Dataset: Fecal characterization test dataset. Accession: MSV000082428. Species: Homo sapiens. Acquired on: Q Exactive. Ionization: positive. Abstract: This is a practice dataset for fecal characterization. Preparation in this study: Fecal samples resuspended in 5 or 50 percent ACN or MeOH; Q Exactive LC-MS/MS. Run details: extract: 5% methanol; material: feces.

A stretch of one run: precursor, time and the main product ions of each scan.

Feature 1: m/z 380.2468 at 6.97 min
mz_array = { 56.9653, 100.0753, 128.0484, 181.0511, 189.0056, 199.0256, 203.0216, 315.1550, 321.2099, 322.2120, 337.1691, 338.1848, 339.1849, 339.2209, 340.2261, 356.1967, 357.2314, 358.2352 };
intensity_array = { 2, 2, 3, 3, 10, 4, 6, 3, 46, 4, 3, 5, 8, 100, 10, 6, 45, 3 };

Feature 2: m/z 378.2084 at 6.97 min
mz_array = { 55.9352, 72.9373, 90.9479, 111.9007, 112.0726, 130.8234, 148.8470, 157.1585, 175.8470, 333.1515, 335.1653, 337.1817, 338.1870, 353.1780, 355.1932, 356.1950, 378.2080 };
intensity_array = { 2, 5, 5, 2, 2, 2, 2, 2, 2, 5, 36, 100, 4, 5, 49, 5, 42 };

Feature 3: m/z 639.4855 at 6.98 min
mz_array = { 52.9332, 69.0399, 168.1654, 321.2101, 339.2204, 342.1441, 357.2303 };
intensity_array = { 5, 7, 6, 36, 100, 6, 76 };

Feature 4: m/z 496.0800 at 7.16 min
mz_array = { 311.2763, 376.0272, 394.0384, 407.3989, 496.0819 };
intensity_array = { 7, 100, 12, 7, 11 };

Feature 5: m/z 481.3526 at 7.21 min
mz_array = { 71.0262, 82.8877, 115.0366, 317.2455, 318.2462, 481.3478 };
intensity_array = { 5, 5, 28, 40, 11, 100 };

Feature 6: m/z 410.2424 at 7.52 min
mz_array = { 83.0857, 109.0128, 112.9996, 163.0060, 169.0262, 189.7696, 261.1814, 283.3087, 354.9952, 410.2425 };
intensity_array = { 7, 6, 38, 6, 37, 6, 53, 6, 7, 100 };

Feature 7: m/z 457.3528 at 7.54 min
mz_array = { 50.6794, 51.3563, 60.4716, 61.7885, 67.2964, 115.0367, 133.2893, 457.3491 };
intensity_array = { 3, 3, 3, 3, 4, 50, 4, 100 };

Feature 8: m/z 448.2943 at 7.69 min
mz_array = { 61.2353, 86.1614, 158.6920, 200.6347, 208.2814, 299.2333, 334.5752, 448.2939 };
intensity_array = { 5, 5, 5, 5, 6, 74, 5, 100 };

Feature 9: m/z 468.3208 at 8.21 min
mz_array = { 63.9663, 96.9150, 172.0503, 213.0902, 319.2611, 371.4325, 405.3007, 468.3209 };
intensity_array = { 2, 2, 6, 3, 18, 3, 3, 100 };

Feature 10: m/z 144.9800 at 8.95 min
mz_array = { 62.9294, 103.9555, 121.9661, 144.9821 };
intensity_array = { 20, 11, 100, 6 };

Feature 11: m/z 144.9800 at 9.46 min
mz_array = { 62.9294, 103.9556, 120.9649, 121.9661, 144.9819 };
intensity_array = { 21, 10, 2, 100, 5 };

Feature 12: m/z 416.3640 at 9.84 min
mz_array = { 150.0676, 151.0753, 152.0820, 164.0834, 177.0910, 191.1066, 416.3647 };
intensity_array = { 31, 100, 3, 6, 6, 29, 41 };
